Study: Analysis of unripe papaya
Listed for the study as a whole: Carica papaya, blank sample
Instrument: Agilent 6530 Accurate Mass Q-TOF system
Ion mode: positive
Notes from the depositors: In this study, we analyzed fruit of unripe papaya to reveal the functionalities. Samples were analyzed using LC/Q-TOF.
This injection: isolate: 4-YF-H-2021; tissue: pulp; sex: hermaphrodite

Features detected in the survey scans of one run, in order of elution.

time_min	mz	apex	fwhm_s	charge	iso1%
0.09	214.916	1.3e3	2	-	-
0.09	255.938	2.0e3	5	-	-
0.10	182.975	2.2e3	6	-	-
0.13	128.025	1.3e3	7	-	-
0.17	198.936	1.4e3	2	-	-
0.17	142.998	2.9e3	2	-	-
0.17	255.937	1.9e3	3	-	-
0.17	144.981	1.3e3	22	-	-
0.19	198.940	1.4e3	11	-	-
0.19	128.025	1.3e3	7	-	-
0.21	223.990	1.9e3	2	-	-
0.24	151.953	1.4e3	2	-	-
0.24	255.937	1.8e3	2	-	-
0.24	182.977	2.1e3	8	-	-
0.29	255.936	2.0e3	2	-	-
0.30	142.961	1.2e3	12	-	-
0.31	255.939	1.8e3	11	-	-
0.32	128.952	1.3e3	16	-	-
0.33	151.950	1.7e3	8	-	-
0.34	198.940	1.2e3	4	-	-
0.36	168.052	2.6e3	3	-	-
0.39	140.953	2.6e3	21	-	-
0.41	182.980	2.2e3	1	-	-
0.41	255.942	2.0e3	4	-	-
0.43	152.036	1.6e3	14	-	-
0.43	255.937	1.8e3	4	-	-
0.48	182.975	2.1e3	11	-	-
0.48	255.940	1.9e3	7	-	-
0.48	112.957	1.2e3	8	-	-
0.54	149.953	2.7e3	81	-	-
0.59	255.936	2.1e3	1	-	-
0.59	129.021	1.5e3	6	-	-
0.60	154.967	1.2e3	2	-	-
0.61	198.940	1.2e3	23	-	-
0.61	182.979	2.7e3	11	-	-
0.61	255.940	1.7e3	6	-	-
0.64	255.936	1.7e3	2	-	-
0.64	153.950	1.3e3	13	-	-
0.67	111.011	1.9e3	3	-	-
0.68	168.050	3.3e3	27	-	-
0.68	142.960	1.2e3	17	-	-
0.70	140.954	2.5e3	10	-	-
0.72	182.977	2.2e3	8	-	-
0.72	255.940	1.8e3	3	-	-
0.73	153.033	1.3e3	21	-	-
0.76	128.025	1.2e3	6	-	-
0.78	151.953	1.4e3	3	-	-
0.80	214.915	1.2e3	5	-	-
0.82	255.940	1.6e3	4	-	-
0.83	151.950	1.8e3	69	-	-
0.83	154.967	1.2e3	22	-	-
0.84	140.954	2.1e3	10	-	-
0.85	130.965	1.8e3	43	-	-
0.85	168.048	2.6e3	3	-	-
0.85	223.988	2.2e3	27	-	-
0.88	214.913	1.4e3	16	-	-
0.88	182.975	2.1e3	5	-	-
0.95	182.977	2.2e3	4	-	-
0.96	152.036	1.6e3	17	-	-
0.96	214.914	1.4e3	9	-	-
0.97	255.939	1.9e3	15	-	-
0.98	158.002	2.5e3	24	-	-
0.99	140.957	1.4e3	4	-	-
1.02	128.024	1.4e3	16	-	-
1.07	255.936	1.4e3	2	-	-
1.11	182.977	2.0e3	5	-	-
1.13	255.939	1.3e3	6	-	-
1.16	182.977	1.7e3	2	-	-
1.16	152.038	1.3e3	7	-	-
1.19	223.989	1.7e3	12	-	-
1.21	182.973	1.5e3	1	-	-
1.22	255.939	1.2e3	5	-	-
1.24	140.952	1.7e3	5	-	-
1.25	128.952	1.5e3	43	-	-
1.27	182.976	2.0e3	15	-	-
1.29	128.025	1.2e3	12	-	-
1.36	140.954	1.4e3	8	-	-
1.36	255.939	1.3e3	13	-	-
1.37	130.965	1.9e3	32	-	-
1.41	175.976	1.6e3	17	-	-
1.42	152.037	1.5e3	16	-	-
1.49	153.949	1.3e3	5	-	-
1.52	128.952	1.5e3	17	-	-
1.53	158.002	2.8e3	21	-	-
1.53	96.961	1.7e3	8	-	-
1.55	186.958	1.3e3	3	-	-
1.56	217.630	1.3e3	6	-	-
1.57	226.636	1.3e3	8	-	-
1.60	257.938	1.5e3	2	-	-
1.60	142.960	1.4e3	13	-	-
1.61	199.992	1.3e3	1	-	-
1.61	186.961	1.5e3	1	-	-
1.61	222.941	1.3e3	2	-	-
1.61	130.021	1.6e3	2	-	-
1.61	244.004	1.3e3	2	-	-
1.61	498.903	1.2e3	2	-	-
1.62	154.036	1.2e3	2	-	-
1.62	200.941	3.0e3	5	-	-
1.62	186.964	1.9e3	2	-	-
1.62	139.970	1.7e3	6	-	-
1.63	299.047	2.8e3	5	-	-
1.63	230.890	1.8e3	7	-	-
1.63	412.923	2.2e3	6	-	-
1.63	442.880	1.6e3	5	-	-
1.63	115.021	1.4e3	6	-	-
1.63	284.929	1.4e3	5	-	-
1.63	273.956	1.3e3	5	-	-
1.63	233.150	1.2e3	7	-	-
1.63	70.981	3.1e3	6	-	-
1.63	69.984	2.7e3	7	-	-
1.63	299.044	2.6e3	6	-	-
1.63	257.941	2.5e3	6	-	-
1.63	425.954	2.2e3	3	-	-
1.63	297.945	1.8e3	6	-	-
1.63	314.921	1.8e3	5	-	-
1.63	442.968	1.8e3	4	-	-
1.63	328.898	1.6e3	4	-	-
1.63	526.904	1.6e3	4	-	-
1.63	496.910	1.6e3	5	-	-
1.63	399.909	1.5e3	4	-	-
1.63	639.888	1.4e3	2	-	-
1.63	215.915	1.3e3	5	-	-
1.63	326.991	1.2e3	6	-	-
1.64	383.930	3.8e3	5	-	-
1.64	269.950	3.5e3	5	-	-
1.64	138.973	2.6e3	5	-	-
1.64	386.925	2.0e3	5	-	-
1.64	383.205	1.7e3	4	-	-
1.64	638.883	1.7e3	4	-	-
1.64	427.916	1.6e3	3	-	-
1.64	336.922	1.5e3	4	-	-
1.64	524.906	1.5e3	2	-	-
1.64	410.924	3.5e3	4	1	43
1.64	184.024	3.0e3	6	-	-
1.64	337.966	2.7e3	4	-	-
1.64	640.883	2.2e3	4	1	57
1.64	440.969	1.9e3	4	-	-
1.64	257.980	1.7e3	4	-	-
1.64	353.945	1.5e3	5	-	-
1.64	154.966	1.3e3	2	-	-
1.64	302.896	1.3e3	5	-	-
1.64	428.907	1.2e3	4	-	-
1.65	398.908	3.2e3	5	-	-
1.65	185.961	2.8e3	6	-	-
1.65	385.923	2.8e3	4	-	-
1.65	298.944	2.6e3	6	-	-
1.65	156.050	2.4e3	4	-	-
1.65	426.915	2.3e3	2	-	-
1.65	423.954	2.2e3	5	-	-
1.65	108.962	2.1e3	4	-	-
1.65	187.065	1.9e3	6	-	-
1.65	497.913	1.5e3	3	-	-
1.65	424.958	1.5e3	4	-	-
1.65	338.968	1.4e3	5	-	-
1.65	143.959	1.4e3	12	-	-
1.65	339.963	1.3e3	4	-	-
1.65	542.883	1.3e3	5	-	-
1.65	441.970	1.2e3	5	-	-
1.65	68.017	3.6e3	7	-	-
1.65	167.012	2.4e3	7	-	-
1.65	244.001	2.0e3	5	-	-
1.65	414.887	1.9e3	3	-	-
1.65	263.931	1.7e3	4	-	-
1.65	313.918	1.6e3	4	-	-
1.66	222.941	2.0e3	3	-	-
1.66	140.963	2.0e3	5	-	-
1.66	294.186	1.9e3	4	-	-
1.66	498.909	1.9e3	5	-	-
1.66	271.944	1.8e3	6	-	-
1.66	263.934	1.6e3	5	-	-
1.66	216.912	1.5e3	6	-	-
1.66	221.147	1.3e3	2	-	-
1.66	540.884	1.3e3	4	-	-
1.66	184.020	3.0e3	3	-	-
1.66	300.903	2.3e3	5	-	-
1.66	400.900	1.8e3	2	-	-
1.66	144.001	1.5e3	6	-	-
1.66	186.067	3.0e3	5	-	-
1.66	265.930	1.3e3	4	-	-
1.67	114.100	2.2e3	2	-	-
1.67	156.047	1.8e3	2	-	-
1.67	201.040	1.2e3	4	-	-
1.68	99.970	1.5e3	7	-	-
1.68	396.232	1.2e3	6	-	-
1.68	132.131	1.7e3	5	-	-
1.69	151.949	1.8e3	7	-	-
1.70	384.922	1.6e3	1	-	-
1.70	113.965	1.2e3	6	-	-
1.71	114.102	2.1e3	7	-	-
1.72	307.197	2.5e3	6	-	-
1.72	294.186	1.7e3	2	-	-
1.72	96.962	1.5e3	7	-	-
1.72	614.308	1.4e3	3	-	-
1.73	158.000	2.0e3	3	-	-
1.73	614.317	1.2e3	2	-	-
1.74	145.144	2.1e3	7	-	-
1.74	140.954	2.1e3	4	-	-
1.74	295.149	1.7e3	3	-	-
1.74	247.098	1.4e3	3	-	-
1.74	350.227	2.4e3	5	-	-
1.74	166.071	1.9e3	4	-	-
1.74	146.081	1.8e3	4	-	-
1.74	273.140	1.8e3	3	-	-
1.74	130.964	1.7e3	1	-	-
1.74	128.068	1.6e3	1	-	-
1.75	246.179	3.7e3	3	-	-
1.75	159.112	2.0e3	2	-	-
1.75	142.084	1.5e3	3	-	-
1.75	114.073	1.5e3	3	-	-
1.75	188.174	1.4e3	5	-	-
1.75	273.145	1.4e3	4	-	-
1.75	408.231	1.2e3	3	-	-
1.75	209.097	2.8e3	4	-	-
1.75	97.029	1.8e3	4	-	-
1.75	123.078	1.6e3	4	-	-
1.75	137.075	1.6e3	4	-	-
1.75	142.082	1.5e3	2	-	-
1.75	180.078	1.9e3	2	-	-
1.75	308.206	1.8e3	2	-	-
1.75	128.071	1.6e3	2	-	-
1.76	284.136	1.4e3	3	-	-
1.76	224.599	2.0e3	3	-	-
1.76	116.070	1.9e3	4	-	-
1.76	115.040	1.5e3	2	-	-
1.76	215.093	1.3e3	3	-	-
1.77	466.202	1.8e3	3	-	-
1.77	187.117	1.3e3	2	-	-
1.77	180.083	2.4e3	3	-	-
1.77	304.149	2.4e3	3	-	-
1.77	509.173	1.6e3	3	-	-
1.78	223.023	2.2e3	3	-	-
1.78	352.212	2.0e3	6	-	-
1.78	336.841	2.0e3	2	-	-
1.78	265.110	1.4e3	7	-	-
1.78	390.943	1.3e3	2	-	-
1.79	227.114	3.7e3	5	-	-
1.79	356.082	3.3e3	4	-	-
1.79	385.075	2.8e3	2	-	-
1.79	236.903	2.8e3	3	-	-
1.79	140.009	1.6e3	5	-	-
1.79	231.986	1.3e3	2	-	-
1.79	413.080	3.7e3	5	-	-
1.79	404.825	2.6e3	4	-	-
1.79	352.814	2.3e3	4	-	-
1.80	488.785	3.8e3	3	-	-
1.80	497.043	1.9e3	1	-	-
1.80	394.040	1.7e3	5	-	-
1.80	656.709	1.5e3	3	-	-
1.80	520.736	1.3e3	2	-	-
1.80	418.951	3.6e3	3	-	-
1.80	334.990	2.5e3	4	-	-
1.80	490.784	1.9e3	4	-	-
1.80	572.747	1.9e3	4	-	-
1.80	478.000	1.3e3	2	-	-
1.80	502.913	1.3e3	4	-	-
1.81	303.064	2.0e3	3	-	-
1.81	444.789	2.0e3	2	-	-
1.81	586.871	1.7e3	4	-	-
1.81	948.570	1.3e3	2	-	-
1.81	360.829	1.2e3	4	-	-
1.82	358.833	3.4e3	3	-	-
1.82	795.621	2.7e3	2	-	-
1.82	798.607	2.2e3	2	-	-
1.82	276.869	2.1e3	3	-	-
1.82	190.910	1.9e3	4	-	-
1.82	696.673	1.8e3	3	-	-
1.82	862.600	1.6e3	3	-	-
1.82	838.597	1.6e3	1	-	-
1.82	670.829	1.6e3	3	-	-
1.82	946.560	1.5e3	3	-	-
1.82	1134.457	1.4e3	2	-	-
1.82	610.717	3.7e3	3	-	-
1.82	528.752	3.6e3	3	-	-
1.82	1046.500	2.9e3	3	-	-
1.82	694.677	2.6e3	3	-	-
1.82	612.716	2.2e3	3	-	-
1.82	293.847	2.1e3	3	-	-
1.82	778.642	2.0e3	2	-	-
1.82	1130.461	1.9e3	2	-	-
1.82	253.027	1.8e3	5	-	-
1.82	210.881	1.6e3	4	-	-
1.82	920.561	1.4e3	2	-	-
1.82	1049.514	1.3e3	2	-	-
1.82	871.587	1.2e3	2	-	-
1.83	630.686	3.3e3	2	-	-
1.83	879.579	2.9e3	3	-	-
1.83	921.558	2.2e3	3	1	91
1.83	1216.426	2.0e3	2	1	65
1.83	837.599	1.9e3	3	-	-
1.83	864.600	1.4e3	3	-	-
1.83	1384.365	1.2e3	2	-	-
1.84	612.796	2.2e3	1	-	-
1.84	649.845	1.3e3	1	-	-
1.85	706.867	3.4e3	2	-	-
1.85	790.828	2.7e3	2	-	-
1.85	389.165	2.5e3	5	-	-
1.85	481.923	2.5e3	2	-	-
1.85	319.872	2.1e3	2	-	-
1.85	444.874	1.4e3	1	-	-
1.85	380.765	1.3e3	3	-	-
1.85	390.909	2.3e3	1	-	-
1.85	212.030	1.8e3	4	-	-
1.85	360.919	1.5e3	2	-	-
1.85	545.811	1.3e3	2	-	-
1.85	548.804	1.3e3	2	-	-
1.85	151.950	3.6e3	2	-	-
1.85	397.963	2.2e3	2	-	-
1.85	306.947	1.9e3	1	-	-
1.85	567.968	1.7e3	1	-	-
1.85	657.798	1.3e3	1	-	-
1.85	214.843	1.3e3	2	-	-
1.85	558.834	1.3e3	1	-	-
1.85	212.966	1.3e3	2	-	-
1.86	212.846	3.5e3	1	-	-
1.86	632.943	2.8e3	1	-	-
1.86	464.937	2.6e3	1	-	-
1.86	259.983	2.2e3	2	-	-
1.86	192.997	2.1e3	2	-	-
1.86	224.986	2.0e3	1	-	-
1.86	344.014	1.9e3	2	-	-
1.86	181.960	1.6e3	2	-	-
1.86	316.001	1.5e3	2	-	-
1.86	626.987	1.5e3	1	-	-
1.86	322.958	1.2e3	2	-	-
1.86	321.960	2.4e3	1	-	-
1.86	543.118	2.2e3	1	-	-
1.86	476.956	1.9e3	1	-	-
1.86	794.992	1.8e3	1	-	-
1.86	486.011	1.2e3	1	-	-
1.87	506.955	3.2e3	2	-	-
1.87	873.091	2.3e3	1	-	-
1.87	355.046	2.0e3	2	-	-
1.87	174.892	1.8e3	1	-	-
1.87	881.043	1.8e3	1	-	-
1.87	725.061	1.7e3	1	-	-
1.87	646.062	1.6e3	2	-	-
1.87	356.078	1.5e3	3	-	-
1.87	383.078	1.5e3	1	-	-
1.87	201.035	1.5e3	2	-	-
1.87	676.965	1.5e3	1	-	-
1.87	669.010	1.7e3	1	-	-
1.87	392.035	1.4e3	1	-	-
1.88	455.113	3.5e3	2	-	-
1.88	290.065	2.6e3	1	-	-
1.88	287.081	2.3e3	3	-	-
1.88	468.996	3.3e3	3	-	-
1.88	631.052	2.9e3	2	1	24
1.88	303.060	2.6e3	3	-	-
1.88	679.142	2.3e3	2	-	-
1.88	649.144	2.3e3	2	1	34
1.88	167.022	2.3e3	2	-	-
1.88	155.042	2.2e3	3	-	-
1.88	495.110	1.6e3	2	-	-
1.88	187.031	1.5e3	2	-	-
1.88	466.199	3.2e3	3	1	38
1.88	516.132	3.0e3	2	-	-
1.88	631.139	2.6e3	3	-	-
1.89	450.135	1.8e3	1	-	-
1.89	319.031	1.8e3	5	-	-
1.89	156.071	1.9e3	1	-	-
1.89	598.183	1.9e3	3	-	-
1.89	465.117	1.9e3	3	-	-
1.90	627.169	2.4e3	4	-	-
1.90	451.133	1.7e3	5	-	-
1.90	240.092	1.4e3	4	-	-
1.90	921.272	2.1e3	3	1	43
1.90	642.129	2.0e3	4	-	-
1.90	174.076	1.5e3	2	-	-
1.91	937.240	2.1e3	4	1	43
1.91	871.212	1.4e3	4	1	55
1.91	492.190	1.4e3	3	-	-
1.91	625.200	1.3e3	3	-	-
1.91	138.054	1.2e3	2	-	-
1.91	613.183	2.8e3	4	-	-
1.91	166.056	1.8e3	3	-	-
1.91	500.145	1.7e3	4	-	-
1.91	549.211	1.6e3	5	-	-
1.91	170.074	1.3e3	3	-	-
1.92	478.174	2.3e3	8	-	-
1.92	156.067	1.8e3	4	-	-
1.92	471.181	1.6e3	8	-	-
1.92	385.079	1.2e3	2	-	-
1.92	195.075	2.7e3	6	-	-
1.92	74.058	2.5e3	5	-	-
1.92	197.091	2.4e3	4	-	-
1.92	70.029	1.9e3	4	-	-
1.92	117.038	1.9e3	5	-	-
1.92	255.099	1.7e3	2	-	-
1.92	167.077	1.6e3	5	-	-
1.92	98.024	1.5e3	4	-	-
1.92	112.039	1.2e3	8	-	-
1.92	154.049	2.8e3	7	-	-
1.92	725.238	2.3e3	5	-	-
1.92	215.101	2.3e3	3	-	-
1.92	101.071	2.2e3	5	-	-
1.92	232.086	1.9e3	6	-	-
1.92	709.156	1.9e3	4	-	-
1.93	190.069	3.1e3	2	-	-
1.93	203.148	2.4e3	7	-	-
1.93	143.055	1.9e3	3	-	-
